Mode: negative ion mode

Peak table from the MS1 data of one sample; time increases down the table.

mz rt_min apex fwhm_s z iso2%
344.840 2.55 1.7e1 6 - -
188.885 2.55 1.4e1 11 - -
214.819 2.55 1.1e1 10 - -
296.782 2.57 2.5e1 31 - -
148.891 2.60 1.4e1 9 - -
530.701 2.62 1.6e1 6 - -
238.864 2.64 2.0e1 9 - -
446.659 2.64 2.0e1 8 - -
243.853 2.64 1.9e1 17 - -
192.879 2.64 1.1e1 10 - -
143.894 2.65 2.7e1 38 - -
452.664 2.65 1.9e1 11 - -
504.604 2.69 1.9e1 9 - -
314.764 2.69 1.7e1 5 - -
476.671 2.69 1.2e1 5 - -
242.863 2.70 2.5e1 7 - -
507.605 2.70 1.8e1 7 - -
101.963 2.70 1.2e1 13 - -
190.883 2.72 2.4e1 12 - -
187.880 2.72 1.5e1 16 - -
216.820 2.74 1.3e1 7 - -
217.823 2.74 1.1e1 6 - -
311.777 2.74 1.0e1 8 - -
247.927 2.75 2.0e1 17 - -
505.701 2.75 1.5e1 12 - -
394.824 2.77 1.6e1 9 - -
174.889 2.77 1.3e1 38 - -
188.883 2.79 1.5e1 5 - -
184.886 2.81 1.7e1 15 - -
451.659 2.81 1.7e1 10 - -
502.599 2.81 1.6e1 5 - -
259.824 2.81 1.3e1 6 - -
202.888 2.82 2.1e1 8 - -
188.877 2.82 2.0e1 7 - -
373.701 2.82 1.5e1 10 - -
189.880 2.82 1.4e1 7 - -
222.819 2.82 1.3e1 7 - -
412.733 2.82 1.2e1 9 - -
369.711 2.82 1.0e1 10 - -
309.773 2.84 2.1e1 10 - -
666.529 2.84 9.1e0 13 - -
240.853 2.86 3.0e1 15 - -
401.791 2.86 1.4e1 6 - -
220.823 2.87 2.6e1 8 - -
450.675 2.87 2.6e1 8 - -
190.878 2.89 2.5e1 13 - -
322.748 2.89 1.8e1 16 - -
378.687 2.89 1.6e1 8 - -
314.779 2.91 1.5e1 5 - -
468.665 2.91 1.3e1 10 - -
392.806 2.92 1.7e1 8 - -
216.823 2.92 1.7e1 12 - -
595.551 2.92 1.4e1 9 - -
448.661 2.94 2.3e1 12 - -
503.714 2.94 1.5e1 13 - -
244.848 2.96 3.0e1 6 - -
202.892 2.96 2.4e1 4 - -
218.816 2.96 2.1e1 8 - -
247.931 2.96 2.1e1 14 - -
667.574 2.98 1.4e1 7 - -
220.820 2.99 2.4e1 20 - -
163.886 2.99 1.7e1 21 - -
102.930 2.99 1.7e1 19 - -
451.668 2.99 1.7e1 15 - -
184.882 2.99 1.3e1 5 - -
452.655 2.99 1.3e1 9 - -
180.936 2.99 1.1e1 11 - -
509.612 3.01 2.1e1 10 - -
362.700 3.01 1.8e1 6 - -
188.879 3.01 1.7e1 17 - -
143.893 3.04 2.8e1 38 - -
591.580 3.06 1.3e1 8 - -
538.706 3.09 2.3e1 7 - -
247.926 3.09 1.6e1 6 - -
148.895 3.11 2.2e1 9 - -
296.781 3.15 1.9e1 5 - -
258.820 3.15 1.9e1 8 - -
218.820 3.15 1.8e1 14 - -
529.695 3.15 1.8e1 7 - -
142.891 3.16 2.2e1 22 - -
394.813 3.16 1.9e1 17 - -
406.699 3.18 1.0e1 10 - -
363.708 3.20 2.1e1 9 - -
247.931 3.20 2.0e1 8 - -
503.711 3.21 1.5e1 8 - -
505.598 3.21 1.5e1 8 - -
246.846 3.23 2.3e1 23 - -
340.847 3.23 1.5e1 11 - -
219.818 3.25 1.6e1 8 - -
237.862 3.27 1.1e1 10 - -
217.821 3.28 1.8e1 7 - -
148.895 3.28 1.7e1 6 - -
187.880 3.28 1.5e1 18 - -
239.859 3.28 1.4e1 15 - -
392.809 3.30 2.2e1 19 - -
145.892 3.30 2.1e1 54 - -
451.652 3.30 1.6e1 4 - -
166.883 3.32 1.8e1 5 - -
243.852 3.35 2.4e1 8 - -
494.702 3.35 2.2e1 10 - -
549.716 3.35 1.3e1 8 - -
242.856 3.37 3.0e1 17 - -
494.687 3.37 1.8e1 10 - -
449.663 3.38 2.6e1 30 - -
503.721 3.38 1.6e1 8 - -
234.864 3.38 1.5e1 7 - -
137.005 3.40 2.6e1 8 - -
247.928 3.42 2.2e1 11 - -
309.772 3.43 2.0e1 7 - -
202.885 3.45 2.0e1 11 - -
163.887 3.45 1.8e1 10 - -
218.817 3.45 1.7e1 12 - -
367.701 3.45 1.6e1 14 - -
321.743 3.45 1.1e1 8 - -
538.711 3.47 1.8e1 9 - -
596.631 3.47 9.6e0 6 - -
442.686 3.49 2.4e1 8 - -
184.882 3.49 1.8e1 15 - -
312.781 3.49 1.8e1 8 - -
638.567 3.49 1.3e1 6 - -
299.770 3.50 2.7e1 8 - -
494.720 3.50 2.5e1 8 - -
444.674 3.52 2.1e1 10 - -
148.892 3.52 1.8e1 16 - -
217.819 3.52 1.5e1 15 - -
447.033 3.54 1.8e1 9 - -
214.821 3.54 1.4e1 7 - -
588.557 3.54 1.2e1 12 - -
101.963 3.54 1.0e1 14 - -
368.723 3.55 2.4e1 6 - -
510.596 3.55 1.0e1 7 - -
445.654 3.57 1.1e1 9 - -
366.717 3.59 2.6e1 12 - -
190.880 3.59 2.2e1 6 - -
430.788 3.59 1.5e1 12 - -
314.773 3.59 1.5e1 10 - -
362.709 3.61 2.6e1 14 - -
363.703 3.61 2.4e1 11 - -
234.864 3.61 1.9e1 13 - -
144.891 3.62 2.9e1 44 - -
143.895 3.62 2.3e1 15 - -
144.893 3.64 2.5e1 8 - -
202.890 3.64 2.2e1 7 - -
319.751 3.66 1.1e1 12 - -
242.851 3.67 2.7e1 7 - -
137.003 3.69 2.3e1 13 - -
238.860 3.71 2.3e1 13 - -
190.883 3.71 1.9e1 5 - -
142.891 3.72 2.1e1 65 - -
246.851 3.78 2.4e1 14 - -
163.884 3.78 1.9e1 28 - -
242.857 3.84 3.1e1 10 - -
446.670 3.86 2.0e1 7 - -
344.844 3.89 1.8e1 5 - -
360.704 3.91 1.7e1 7 - -
492.708 3.93 1.4e1 4 - -
244.849 3.95 2.7e1 31 - -
238.860 3.95 2.6e1 8 - -
367.708 3.96 1.5e1 10 - -
101.963 3.98 1.5e1 20 - -
316.858 4.00 1.0e1 8 - -
166.885 4.01 2.3e1 48 - -
298.785 4.03 3.0e1 11 - -
342.848 4.03 1.6e1 11 - -
312.774 4.05 2.4e1 7 - -
246.848 4.05 2.3e1 7 - -
202.886 4.05 2.2e1 14 - -
379.696 4.05 1.6e1 11 - -
361.713 4.06 2.7e1 12 - -
358.708 4.06 2.3e1 7 - -
145.893 4.06 2.0e1 66 - -
412.733 4.06 1.4e1 10 - -
446.676 4.08 2.2e1 16 - -
270.854 4.08 2.2e1 5 - -
635.549 4.08 1.7e1 7 - -
508.587 4.08 1.1e1 9 - -
190.882 4.10 2.9e1 31 - -
222.820 4.12 2.0e1 6 - -
1361.311 4.12 2.0e1 4 - -
187.880 4.12 1.9e1 10 - -
438.674 4.12 1.7e1 6 - -
243.850 4.12 1.5e1 10 - -
246.851 4.13 2.5e1 10 - -
299.776 4.13 2.4e1 13 - -
496.707 4.13 1.7e1 6 - -
507.588 4.13 1.4e1 8 - -
531.701 4.15 1.7e1 9 - -
116.924 4.15 1.6e1 7 - -
270.856 4.18 2.5e1 19 - -
137.005 4.20 2.3e1 8 - -
752.969 4.22 2.6e1 8 - -
373.704 4.22 1.2e1 12 - -
598.636 4.23 1.4e1 12 - -
845.946 4.25 2.9e1 5 - -
451.658 4.27 1.6e1 9 - -
247.929 4.29 1.9e1 17 - -
296.789 4.32 2.6e1 11 - -
242.851 4.32 2.1e1 10 - -
222.826 4.32 1.6e1 9 - -
448.653 4.34 2.5e1 10 - -
188.880 4.34 1.7e1 20 - -
140.894 4.35 2.3e1 53 - -
202.888 4.35 2.2e1 7 - -
222.821 4.35 2.1e1 10 - -
358.711 4.35 1.6e1 4 - -
406.692 4.35 1.3e1 13 - -
163.882 4.37 1.9e1 29 - -
401.797 4.37 1.9e1 12 - -
101.963 4.39 1.6e1 16 - -
239.865 4.39 1.4e1 8 - -
142.893 4.40 1.9e1 14 - -
366.716 4.42 2.5e1 11 - -
238.855 4.42 2.0e1 15 - -
246.927 4.44 2.9e1 23 - -
190.879 4.46 2.5e1 9 - -
144.893 4.47 2.8e1 12 - -
450.669 4.47 1.8e1 13 - -
238.863 4.49 2.2e1 12 - -
243.853 4.49 2.1e1 11 - -
202.884 4.51 2.2e1 7 - -
593.138 4.51 1.6e1 6 - -
444.665 4.54 1.6e1 13 - -
246.851 4.56 2.2e1 11 - -
603.608 4.57 2.2e1 13 - -
238.858 4.63 1.9e1 7 - -
531.703 4.63 1.8e1 6 - -
148.897 4.66 2.6e1 32 - -
166.885 4.66 2.2e1 35 - -
102.931 4.66 1.9e1 13 - -
247.929 4.66 1.8e1 11 - -
116.922 4.66 1.5e1 17 - -
204.882 4.66 8.1e0 6 - -
360.709 4.68 2.3e1 12 - -
242.860 4.69 2.7e1 11 - -
219.820 4.69 1.5e1 11 - -
101.962 4.69 1.2e1 11 - -
142.889 4.71 2.2e1 21 - -
319.751 4.71 1.7e1 5 - -
257.823 4.71 1.0e1 7 - -
361.706 4.73 2.3e1 18 - -
270.854 4.74 2.7e1 17 - -
318.752 4.74 1.5e1 8 - -
402.704 4.74 1.4e1 6 - -
160.931 4.74 7.6e0 7 - -
140.895 4.76 2.5e1 14 - -
429.780 4.76 2.2e1 13 - -
363.708 4.76 2.1e1 8 - -
276.780 4.76 1.2e1 7 - -
174.890 4.76 1.2e1 8 - -
237.862 4.78 1.3e1 11 - -
220.818 4.80 1.9e1 4 - -
238.860 4.85 2.8e1 12 - -
848.970 4.85 2.8e1 5 - -
213.894 4.85 2.0e1 7 - -
187.879 4.85 1.9e1 21 - -
435.997 4.86 2.9e1 5 - -
184.884 4.86 2.2e1 15 - -
660.791 4.86 1.9e1 7 - -
148.893 4.90 1.8e1 8 - -
218.822 4.91 2.0e1 6 - -
166.883 4.91 1.7e1 6 - -
246.926 4.93 3.0e1 11 - -
220.819 4.97 2.1e1 6 - -
101.963 4.97 1.6e1 34 - -
494.720 5.00 2.2e1 6 - -
222.818 5.05 2.1e1 14 - -
102.934 5.05 1.6e1 11 - -
192.882 5.05 1.4e1 7 - -
246.848 5.08 2.8e1 15 - -
534.695 5.08 1.9e1 8 - -
298.786 5.10 2.9e1 6 - -
299.776 5.10 2.5e1 36 - -
142.893 5.10 2.1e1 12 - -
418.767 5.10 1.8e1 9 - -
529.690 5.10 1.6e1 10 - -
239.856 5.12 1.4e1 7 - -
238.858 5.14 2.2e1 10 - -
520.625 5.14 1.1e1 11 - -
202.887 5.15 2.3e1 10 - -
340.845 5.15 2.3e1 27 - -
184.882 5.15 1.7e1 22 - -
370.714 5.15 1.6e1 7 - -
516.600 5.15 1.1e1 7 - -
595.577 5.15 1.1e1 7 - -
192.879 5.17 1.0e1 7 - -
368.723 5.19 2.3e1 7 - -
366.721 5.20 2.5e1 13 - -
247.930 5.20 2.1e1 9 - -
647.622 5.20 1.8e1 8 - -
440.669 5.20 1.4e1 13 - -
577.136 5.22 3.0e1 9 - -
311.775 5.22 1.8e1 13 - -
189.880 5.22 1.4e1 17 - -
244.846 5.24 2.6e1 12 - -
636.586 5.24 1.7e1 8 - -
453.663 5.24 1.4e1 20 - -
115.918 5.24 8.1e0 12 - -
429.779 5.25 1.9e1 4 - -
102.962 5.25 1.4e1 14 - -
452.663 5.27 2.1e1 11 - -
536.693 5.27 1.6e1 12 - -
206.865 5.27 1.0e1 9 - -
248.851 5.29 1.5e1 9 - -
260.812 5.29 1.0e1 9 - -
202.886 5.31 2.5e1 22 - -
671.520 5.31 1.5e1 10 - -
510.622 5.31 1.4e1 5 - -
204.877 5.32 1.5e1 5 - -
100.929 5.32 1.3e1 11 - -
361.711 5.34 2.3e1 16 - -
148.894 5.34 2.2e1 19 - -
447.663 5.34 2.0e1 7 - -
383.764 5.34 1.4e1 10 - -
270.854 5.36 3.0e1 33 - -
250.929 5.36 2.8e1 6 - -
557.628 5.36 1.5e1 6 - -
242.854 5.37 2.6e1 9 - -
166.880 5.37 1.5e1 11 - -
299.781 5.39 2.8e1 7 - -
363.711 5.39 2.8e1 6 - -
390.799 5.39 2.7e1 11 - -
448.660 5.39 2.6e1 15 - -
342.844 5.39 2.0e1 8 - -
356.725 5.39 1.6e1 12 - -
537.671 5.39 1.6e1 9 - -
115.914 5.39 1.0e1 6 - -
527.682 5.41 1.7e1 9 - -
102.957 5.41 1.5e1 8 - -
590.552 5.42 1.4e1 6 - -
216.817 5.42 1.2e1 4 - -
163.884 5.44 1.7e1 18 - -
477.661 5.44 1.0e1 6 - -
218.825 5.46 1.9e1 16 - -
508.592 5.46 1.6e1 10 - -
394.819 5.46 1.0e1 8 - -
381.689 5.46 9.1e0 6 - -
148.898 5.48 2.4e1 15 - -
360.699 5.48 2.1e1 7 - -
529.697 5.48 2.0e1 15 - -
189.880 5.48 1.2e1 16 - -
270.859 5.49 3.0e1 10 - -
298.784 5.51 3.0e1 17 - -
246.848 5.51 3.0e1 9 - -
693.080 5.51 2.6e1 7 - -
402.687 5.51 1.2e1 11 - -
443.674 5.53 1.7e1 13 - -
244.850 5.54 2.3e1 14 - -
262.815 5.54 1.7e1 9 - -
449.669 5.56 1.8e1 6 - -
214.825 5.56 1.3e1 13 - -
506.714 5.56 8.1e0 9 - -
533.688 5.58 2.1e1 11 - -
218.820 5.58 1.8e1 12 - -
297.797 5.59 1.4e1 5 - -
102.931 5.61 2.3e1 11 - -
318.744 5.61 1.4e1 14 - -
178.839 5.61 1.1e1 8 - -
166.881 5.63 2.0e1 9 - -
296.786 5.65 2.7e1 11 - -
447.667 5.65 1.4e1 12 - -
450.657 5.68 1.9e1 8 - -
142.886 5.70 2.3e1 14 - -
238.860 5.70 2.2e1 12 - -
145.890 5.70 2.0e1 12 - -
247.932 5.70 1.7e1 6 - -
362.705 5.73 2.7e1 7 - -
765.035 5.73 2.6e1 4 - -
163.885 5.73 2.3e1 24 - -
298.787 5.75 2.9e1 14 - -
148.894 5.75 2.3e1 8 - -
166.886 5.75 2.1e1 11 - -
641.567 5.75 1.1e1 8 - -
202.888 5.76 2.6e1 9 - -
174.887 5.76 2.4e1 23 - -
246.928 5.78 2.7e1 41 - -
216.816 5.78 2.0e1 14 - -
243.850 5.78 1.8e1 11 - -
357.708 5.78 1.3e1 19 - -
102.927 5.78 1.3e1 9 - -
418.764 5.80 2.0e1 10 - -
237.859 5.80 1.8e1 10 - -
180.864 5.80 1.3e1 5 - -
246.850 5.82 2.8e1 11 - -
531.702 5.82 2.2e1 16 - -
270.852 5.83 2.6e1 11 - -
342.848 5.83 1.7e1 11 - -
401.802 5.83 1.6e1 12 - -
438.650 5.83 1.3e1 8 - -
219.822 5.83 1.3e1 6 - -
189.875 5.85 1.3e1 10 - -
448.649 5.85 1.1e1 8 - -
219.815 5.85 1.0e1 9 - -
527.690 5.87 2.1e1 18 - -
295.800 5.87 1.3e1 10 - -
452.655 5.87 1.2e1 8 - -
394.814 5.88 1.4e1 16 - -
498.702 5.88 1.4e1 5 - -
246.846 5.90 2.3e1 15 - -
188.879 5.90 2.0e1 22 - -
166.883 5.90 1.8e1 6 - -
